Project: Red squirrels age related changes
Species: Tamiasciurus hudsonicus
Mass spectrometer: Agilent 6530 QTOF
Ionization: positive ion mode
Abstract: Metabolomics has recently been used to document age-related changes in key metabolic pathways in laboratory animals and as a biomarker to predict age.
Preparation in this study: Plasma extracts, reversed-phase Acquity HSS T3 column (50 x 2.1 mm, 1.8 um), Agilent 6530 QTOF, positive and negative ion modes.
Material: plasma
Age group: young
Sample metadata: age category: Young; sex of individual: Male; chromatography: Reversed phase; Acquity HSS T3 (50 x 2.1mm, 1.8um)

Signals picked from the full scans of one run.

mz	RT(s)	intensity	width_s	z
535.774	1111	2.9e3	8	-
814.897	1111	2.9e3	6	2
273.112	1111	2.7e3	5	-
570.218	1112	1.6e4	11	1
569.213	1112	1.1e4	12	-
385.193	1112	3.2e3	8	-
277.143	1112	1.8e4	4	1
345.196	1112	4.1e3	6	-
519.267	1113	3.6e3	6	1
557.256	1113	3.1e3	8	2
267.160	1113	3.9e3	4	-
515.228	1113	3.8e3	7	-
510.270	1113	3.8e3	5	1
331.228	1114	1.8e4	5	1
371.221	1114	1.2e4	5	1
254.084	1114	3.9e3	5	-
285.107	1114	5.8e3	4	1
295.115	1114	5.7e3	9	-
501.285	1114	4.6e3	5	-
483.263	1114	2.9e3	5	1
227.165	1114	2.9e3	5	-
460.270	1115	1.1e4	7	-
149.096	1115	7.0e3	5	1
488.302	1115	4.7e3	6	1
281.142	1115	4.5e3	5	-
817.507	1115	3.7e3	4	-
397.205	1115	3.6e3	5	1
818.504	1116	1.1e4	4	1
119.086	1116	8.5e3	6	1
535.271	1116	6.2e3	5	1
227.583	1116	3.6e3	5	-
135.081	1116	3.5e3	5	-
227.084	1116	1.2e4	5	2
285.190	1116	9.0e3	5	1
453.170	1116	6.4e3	6	1
446.255	1117	7.6e3	8	1
213.185	1117	3.6e3	6	-
337.200	1117	1.8e4	4	1
315.216	1117	4.7e3	6	-
405.295	1119	4.6e3	2	1
603.354	1119	3.2e3	5	1
661.356	1119	3.2e3	5	-
423.292	1120	3.7e3	5	1
675.335	1121	3.3e3	5	1
456.333	1121	1.4e4	5	1
199.170	1121	6.8e3	5	1
327.215	1121	6.5e3	3	1
181.159	1121	3.8e3	5	-
906.689	1121	3.1e3	9	-
239.163	1122	5.3e3	6	-
294.204	1122	4.6e3	5	-
272.224	1122	2.8e3	5	-
552.258	1123	4.6e3	5	-
337.227	1123	2.8e3	3	-
278.175	1125	4.1e3	5	-
256.191	1125	3.0e3	5	-
443.229	1125	2.9e3	3	-
351.215	1125	3.3e3	6	-
187.080	1126	3.2e3	5	-
357.190	1126	1.7e4	6	1
477.299	1126	7.3e3	6	1
519.322	1126	4.0e3	5	1
479.330	1126	3.0e3	3	-
215.165	1127	1.4e4	5	1
137.132	1127	3.5e3	5	-
197.154	1127	2.7e3	6	-
277.177	1128	9.1e3	6	-
697.304	1128	4.5e3	10	-
342.265	1129	5.2e3	5	-
349.231	1129	3.6e3	4	-
221.154	1129	2.9e3	5	-
293.177	1129	2.9e3	5	-
195.104	1130	5.1e3	7	1
463.272	1130	5.1e3	6	-
330.264	1130	4.3e3	6	-
521.275	1130	3.8e3	6	1
251.165	1130	1.8e4	5	1
521.270	1130	4.8e3	6	1
352.239	1130	3.7e3	3	-
269.182	1130	3.4e3	5	-
354.262	1131	3.5e3	5	-
296.221	1131	3.2e3	6	-
223.171	1131	2.7e3	8	-
620.400	1132	1.5e4	6	1
116.986	1132	4.3e3	88	-
311.220	1132	4.2e3	7	1
329.232	1132	3.9e3	5	-
357.199	1132	3.1e3	5	-
367.245	1133	4.3e3	18	1
213.185	1134	3.6e3	6	-
651.371	1134	3.4e3	6	1
140.993	1134	3.3e3	12	-
593.368	1134	2.8e3	6	1
126.977	1135	9.3e3	519	1
358.296	1135	1.1e4	5	1
415.212	1136	1.4e4	5	1
96.962	1136	3.6e3	79	-
123.004	1136	2.8e3	86	-
349.234	1136	3.2e3	5	-
601.338	1137	3.9e3	6	-
659.340	1137	2.9e3	7	1
292.137	1138	3.9e3	5	-
140.990	1138	3.2e3	9	-
355.244	1139	3.6e3	6	1
143.961	1140	8.9e3	217	-
602.350	1140	6.3e3	6	-
353.231	1140	5.9e3	12	1
404.330	1140	3.9e3	6	-
323.220	1141	1.8e4	5	1
279.160	1141	8.5e3	6	1
301.237	1141	8.0e3	4	-
309.662	1141	5.1e3	5	2
145.955	1141	3.8e3	110	-
135.117	1141	1.1e4	5	1
223.206	1142	1.1e4	5	1
153.128	1142	9.1e3	5	-
144.586	1142	3.1e3	5	-
121.098	1142	3.0e3	4	-
209.191	1142	1.6e4	5	-
339.215	1142	9.3e3	5	-
477.299	1142	4.7e3	5	1
244.228	1142	4.7e3	5	1
253.178	1143	9.5e3	5	1
231.197	1143	3.3e3	4	-
335.220	1144	6.2e3	8	-
199.170	1144	3.4e3	6	-
412.305	1144	3.2e3	5	1
375.249	1144	2.8e3	4	1
319.195	1145	5.8e3	5	-
519.330	1145	1.3e4	5	1
479.337	1145	1.1e4	5	1
333.242	1145	4.4e3	6	1
403.247	1145	4.4e3	4	-
461.325	1145	4.4e3	5	1
277.156	1146	3.4e3	4	-
351.217	1146	3.3e3	3	-
373.233	1146	4.2e3	10	1
303.231	1146	3.5e3	9	1
221.153	1146	2.7e3	12	-
265.178	1147	6.0e3	13	1
395.206	1147	1.4e4	5	1
355.219	1147	5.2e3	5	-
328.231	1148	1.7e4	5	1
99.970	1148	3.3e3	110	-
390.248	1148	3.1e3	5	1
333.237	1149	2.8e3	4	-
512.337	1150	3.4e3	5	1
457.240	1150	4.6e3	6	1
370.295	1151	1.0e4	5	1
243.136	1151	7.1e3	6	1
186.983	1151	3.5e3	108	-
184.988	1152	7.8e3	260	-
430.292	1152	4.4e3	6	-
240.232	1152	3.1e3	6	-
408.310	1153	5.6e3	5	1
335.201	1153	2.7e3	3	-
365.277	1153	1.7e4	5	1
291.160	1153	5.4e3	6	1
225.149	1153	4.7e3	2	-
367.246	1155	3.8e3	18	1
357.205	1155	3.4e3	5	-
367.250	1155	3.7e3	6	1
413.266	1155	3.2e3	5	-
335.211	1156	3.2e3	2	-
209.190	1157	9.6e3	5	1
337.231	1157	7.4e3	7	-
295.226	1157	7.0e3	5	1
135.117	1157	5.7e3	5	1
277.215	1157	4.5e3	3	1
313.236	1157	3.9e3	6	-
191.180	1157	1.4e4	5	1
223.206	1157	7.4e3	4	-
244.227	1157	3.3e3	5	-
206.089	1158	5.2e3	5	2
153.127	1158	5.1e3	5	-
355.214	1158	1.5e4	4	1
373.228	1158	7.6e3	5	1
390.250	1158	4.5e3	5	-
351.248	1158	3.4e3	4	-
247.170	1159	9.4e3	5	1
287.164	1160	8.1e3	5	1
233.190	1161	4.7e3	5	-
511.303	1161	3.9e3	6	-
874.703	1161	1.7e4	12	-
874.826	1161	1.5e4	12	-
850.314	1161	7.8e3	9	-
777.515	1161	5.6e3	6	3
875.318	1161	3.3e3	14	-
999.236	1162	1.5e4	7	-
850.188	1162	1.1e4	13	-
874.580	1162	1.6e4	14	2
281.174	1162	1.0e4	5	1
335.251	1162	7.6e3	3	1
971.930	1162	5.2e3	15	-
755.614	1162	5.1e3	8	-
241.181	1162	4.5e3	5	-
777.395	1162	4.1e3	10	-
294.207	1162	2.7e3	5	-
874.443	1163	1.1e4	7	2
777.625	1163	5.6e3	8	-
